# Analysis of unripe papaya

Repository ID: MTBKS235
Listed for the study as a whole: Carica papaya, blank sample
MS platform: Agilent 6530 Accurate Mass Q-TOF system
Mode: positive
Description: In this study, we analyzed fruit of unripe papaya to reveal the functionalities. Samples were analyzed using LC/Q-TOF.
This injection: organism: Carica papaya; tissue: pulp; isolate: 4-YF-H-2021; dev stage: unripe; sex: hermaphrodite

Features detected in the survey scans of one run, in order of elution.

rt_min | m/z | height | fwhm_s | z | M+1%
2.70 | 198.028 | 1.4e3 | 6 | - | -
2.71 | 360.147 | 1.8e3 | 13 | - | -
2.71 | 186.075 | 1.3e3 | 6 | - | -
2.72 | 158.002 | 1.8e3 | 6 | - | -
2.73 | 395.167 | 1.2e3 | 6 | - | -
2.73 | 206.069 | 3.2e3 | 2 | - | -
2.73 | 248.113 | 2.4e3 | 5 | - | -
2.73 | 265.022 | 1.6e3 | 7 | - | -
2.73 | 178.055 | 1.2e3 | 5 | - | -
2.74 | 259.095 | 1.6e3 | 2 | - | -
2.74 | 169.046 | 1.2e3 | 3 | - | -
2.75 | 251.063 | 1.4e3 | 4 | - | -
2.75 | 226.070 | 2.8e3 | 5 | - | -
2.75 | 129.019 | 2.6e3 | 13 | - | -
2.75 | 276.097 | 1.4e3 | 7 | - | -
2.75 | 178.050 | 1.3e3 | 4 | - | -
2.75 | 249.045 | 3.7e3 | 13 | - | -
2.76 | 259.091 | 1.4e3 | 2 | - | -
2.76 | 280.996 | 1.7e3 | 11 | - | -
2.77 | 248.109 | 1.8e3 | 3 | - | -
2.77 | 345.139 | 1.5e3 | 15 | - | -
2.77 | 239.075 | 1.4e3 | 7 | - | -
2.78 | 203.000 | 2.1e3 | 9 | - | -
2.78 | 208.063 | 1.3e3 | 10 | - | -
2.78 | 139.004 | 1.3e3 | 1 | - | -
2.78 | 314.089 | 3.5e3 | 10 | - | -
2.79 | 121.051 | 1.6e3 | 1 | - | -
2.79 | 130.967 | 1.5e3 | 15 | - | -
2.79 | 287.978 | 1.3e3 | 3 | - | -
2.79 | 227.145 | 2.3e3 | 13 | - | -
2.80 | 175.108 | 1.9e3 | 10 | - | -
2.80 | 337.160 | 1.8e3 | 9 | - | -
2.80 | 115.038 | 1.2e3 | 5 | - | -
2.80 | 277.100 | 2.0e3 | 2 | - | -
2.80 | 219.027 | 1.7e3 | 12 | - | -
2.80 | 157.999 | 1.7e3 | 3 | - | -
2.80 | 312.113 | 2.9e3 | 6 | - | -
2.80 | 189.041 | 1.5e3 | 2 | - | -
2.80 | 310.130 | 1.4e3 | 6 | - | -
2.81 | 152.035 | 1.3e3 | 2 | - | -
2.81 | 157.011 | 1.3e3 | 5 | - | -
2.82 | 182.981 | 1.7e3 | 5 | - | -
2.82 | 138.054 | 1.3e3 | 7 | - | -
2.82 | 139.006 | 1.5e3 | 2 | - | -
2.82 | 189.039 | 1.4e3 | 5 | - | -
2.82 | 186.074 | 1.3e3 | 7 | - | -
2.82 | 161.976 | 1.2e3 | 9 | - | -
2.83 | 238.074 | 2.0e3 | 2 | - | -
2.83 | 360.150 | 1.3e3 | 4 | - | -
2.83 | 248.113 | 1.9e3 | 5 | - | -
2.83 | 143.011 | 1.5e3 | 3 | - | -
2.83 | 259.091 | 1.4e3 | 6 | - | -
2.83 | 307.581 | 1.4e3 | 2 | - | -
2.83 | 251.066 | 2.3e3 | 7 | - | -
2.85 | 326.125 | 1.8e3 | 2 | - | -
2.85 | 277.101 | 1.7e3 | 2 | - | -
2.85 | 249.046 | 3.5e3 | 9 | - | -
2.85 | 149.953 | 2.2e3 | 8 | - | -
2.85 | 152.031 | 1.3e3 | 2 | - | -
2.85 | 144.063 | 1.2e3 | 6 | - | -
2.87 | 200.126 | 1.9e3 | 10 | - | -
2.88 | 198.026 | 1.3e3 | 3 | - | -
2.88 | 265.022 | 1.5e3 | 8 | - | -
2.89 | 379.105 | 2.0e3 | 6 | 2 | 35
2.89 | 470.143 | 3.3e3 | 11 | - | -
2.89 | 149.952 | 2.1e3 | 5 | - | -
2.89 | 389.112 | 1.6e3 | 7 | - | -
2.90 | 182.978 | 1.5e3 | 2 | - | -
2.90 | 150.058 | 1.4e3 | 3 | - | -
2.90 | 158.002 | 2.0e3 | 8 | - | -
2.90 | 128.952 | 1.7e3 | 8 | - | -
2.90 | 96.962 | 1.4e3 | 13 | - | -
2.92 | 182.984 | 1.2e3 | 2 | - | -
2.93 | 175.023 | 3.8e3 | 5 | - | -
2.93 | 244.081 | 2.4e3 | 4 | - | -
2.93 | 157.014 | 2.4e3 | 2 | - | -
2.93 | 274.095 | 2.3e3 | 1 | - | -
2.93 | 211.068 | 2.0e3 | 2 | - | -
2.93 | 260.154 | 1.7e3 | 1 | - | -
2.93 | 261.012 | 1.7e3 | 2 | - | -
2.93 | 409.186 | 1.4e3 | 3 | - | -
2.93 | 193.036 | 2.8e3 | 4 | - | -
2.93 | 200.054 | 2.8e3 | 4 | - | -
2.93 | 410.167 | 2.5e3 | 5 | 1 | 32
2.93 | 287.979 | 2.4e3 | 6 | - | -
2.93 | 409.179 | 1.9e3 | 4 | - | -
2.93 | 304.060 | 1.7e3 | 5 | - | -
2.93 | 212.088 | 1.4e3 | 2 | - | -
2.94 | 139.003 | 3.2e3 | 5 | - | -
2.94 | 289.061 | 2.4e3 | 3 | - | -
2.94 | 218.137 | 2.4e3 | 4 | - | -
2.94 | 434.236 | 1.9e3 | 2 | - | -
2.94 | 484.160 | 1.7e3 | 4 | - | -
2.94 | 119.050 | 1.6e3 | 3 | - | -
2.94 | 451.122 | 1.4e3 | 2 | - | -
2.94 | 84.045 | 3.3e3 | 3 | - | -
2.94 | 322.108 | 2.8e3 | 4 | - | -
2.94 | 152.056 | 2.4e3 | 3 | - | -
2.94 | 190.109 | 2.4e3 | 4 | - | -
2.94 | 161.068 | 2.2e3 | 4 | - | -
2.94 | 198.029 | 1.9e3 | 5 | - | -
2.94 | 297.159 | 1.8e3 | 2 | - | -
2.94 | 219.135 | 1.4e3 | 4 | - | -
2.94 | 137.078 | 1.4e3 | 4 | - | -
2.94 | 144.102 | 1.4e3 | 2 | - | -
2.95 | 246.144 | 1.3e3 | 2 | - | -
2.95 | 351.168 | 1.3e3 | 2 | - | -
2.95 | 508.148 | 1.3e3 | 2 | - | -
2.95 | 284.100 | 2.5e3 | 4 | - | -
2.95 | 259.090 | 2.1e3 | 3 | - | -
2.95 | 420.112 | 2.0e3 | 4 | - | -
2.95 | 434.241 | 2.0e3 | 2 | - | -
2.95 | 244.152 | 1.8e3 | 3 | - | -
2.95 | 166.061 | 1.7e3 | 3 | - | -
2.95 | 307.185 | 1.6e3 | 3 | - | -
2.95 | 231.138 | 1.6e3 | 3 | - | -
2.95 | 381.180 | 1.4e3 | 4 | - | -
2.95 | 220.080 | 1.3e3 | 4 | - | -
2.96 | 184.132 | 3.5e3 | 4 | - | -
2.96 | 362.131 | 1.9e3 | 3 | - | -
2.96 | 204.148 | 1.8e3 | 4 | - | -
2.96 | 147.072 | 1.2e3 | 3 | - | -
2.97 | 231.142 | 1.4e3 | 2 | - | -
2.97 | 242.155 | 1.3e3 | 3 | - | -
2.97 | 390.206 | 1.3e3 | 2 | - | -
2.97 | 291.116 | 1.7e3 | 2 | - | -
2.97 | 206.100 | 1.6e3 | 2 | - | -
2.98 | 264.144 | 3.0e3 | 5 | - | -
2.98 | 256.029 | 1.6e3 | 3 | - | -
2.99 | 194.117 | 1.2e3 | 5 | - | -
2.99 | 250.047 | 1.2e3 | 1 | - | -
3.00 | 249.048 | 2.1e3 | 3 | - | -
3.02 | 249.044 | 2.1e3 | 1 | - | -
3.02 | 156.138 | 1.3e3 | 3 | - | -
3.02 | 153.951 | 1.2e3 | 5 | - | -
3.02 | 158.003 | 1.5e3 | 3 | - | -
3.03 | 210.147 | 2.0e3 | 5 | - | -
3.03 | 161.974 | 1.2e3 | 10 | - | -
3.04 | 224.076 | 1.5e3 | 4 | - | -
3.05 | 129.022 | 1.8e3 | 1 | - | -
3.05 | 144.066 | 1.3e3 | 10 | - | -
3.05 | 158.002 | 1.7e3 | 9 | - | -
3.05 | 163.059 | 1.5e3 | 9 | - | -
3.05 | 182.982 | 1.5e3 | 3 | - | -
3.06 | 340.120 | 1.3e3 | 4 | - | -
3.06 | 249.044 | 2.2e3 | 5 | - | -
3.07 | 265.020 | 1.2e3 | 9 | - | -
3.08 | 168.051 | 2.5e3 | 5 | - | -
3.08 | 203.048 | 1.7e3 | 4 | - | -
3.09 | 922.010 | 3.8e3 | 2 | 1 | 17
3.09 | 182.978 | 1.5e3 | 7 | - | -
3.10 | 129.021 | 1.6e3 | 2 | - | -
3.10 | 210.061 | 1.2e3 | 6 | - | -
3.10 | 410.166 | 2.0e3 | 5 | - | -
3.12 | 130.966 | 1.4e3 | 10 | - | -
3.12 | 203.051 | 2.0e3 | 11 | - | -
3.12 | 249.046 | 1.9e3 | 24 | - | -
3.12 | 151.949 | 1.4e3 | 11 | - | -
3.13 | 149.955 | 2.2e3 | 4 | - | -
3.13 | 143.002 | 1.9e3 | 14 | - | -
3.13 | 309.129 | 1.6e3 | 7 | - | -
3.13 | 151.095 | 3.1e3 | 5 | - | -
3.15 | 296.157 | 1.3e3 | 3 | - | -
3.15 | 129.018 | 1.2e3 | 3 | - | -
3.15 | 299.124 | 3.4e3 | 5 | - | -
3.15 | 182.980 | 1.4e3 | 7 | - | -
3.16 | 264.147 | 2.4e3 | 3 | - | -
3.16 | 130.969 | 1.3e3 | 1 | - | -
3.17 | 342.188 | 1.6e3 | 7 | - | -
3.17 | 264.142 | 2.4e3 | 12 | - | -
3.18 | 87.100 | 2.0e3 | 4 | - | -
3.19 | 182.029 | 2.7e3 | 5 | - | -
3.19 | 348.128 | 1.5e3 | 7 | - | -
3.19 | 128.954 | 1.3e3 | 1 | - | -
3.21 | 203.048 | 1.7e3 | 3 | - | -
3.21 | 295.147 | 2.4e3 | 1 | - | -
3.23 | 166.050 | 1.6e3 | 6 | - | -
3.23 | 129.020 | 1.6e3 | 17 | - | -
3.24 | 229.081 | 1.5e3 | 4 | - | -
3.24 | 128.951 | 1.3e3 | 1 | - | -
3.24 | 229.163 | 3.7e3 | 7 | - | -
3.25 | 133.064 | 1.4e3 | 6 | - | -
3.25 | 158.003 | 1.6e3 | 3 | - | -
3.26 | 140.956 | 1.3e3 | 22 | - | -
3.27 | 182.981 | 1.8e3 | 1 | - | -
3.27 | 185.064 | 1.4e3 | 6 | - | -
3.28 | 198.096 | 2.6e3 | 61 | - | -
3.28 | 264.145 | 1.4e3 | 4 | - | -
3.28 | 151.949 | 1.4e3 | 3 | - | -
3.30 | 266.123 | 2.0e3 | 10 | - | -
3.30 | 158.004 | 1.3e3 | 1 | - | -
3.31 | 295.115 | 1.6e3 | 9 | - | -
3.32 | 219.025 | 1.2e3 | 7 | - | -
3.33 | 203.052 | 1.8e3 | 3 | - | -
3.33 | 163.059 | 1.4e3 | 26 | - | -
3.34 | 151.950 | 1.4e3 | 4 | - | -
3.35 | 128.951 | 1.2e3 | 7 | - | -
3.38 | 146.080 | 1.6e3 | 5 | - | -
3.38 | 113.963 | 1.2e3 | 2 | - | -
3.38 | 266.125 | 1.6e3 | 3 | - | -
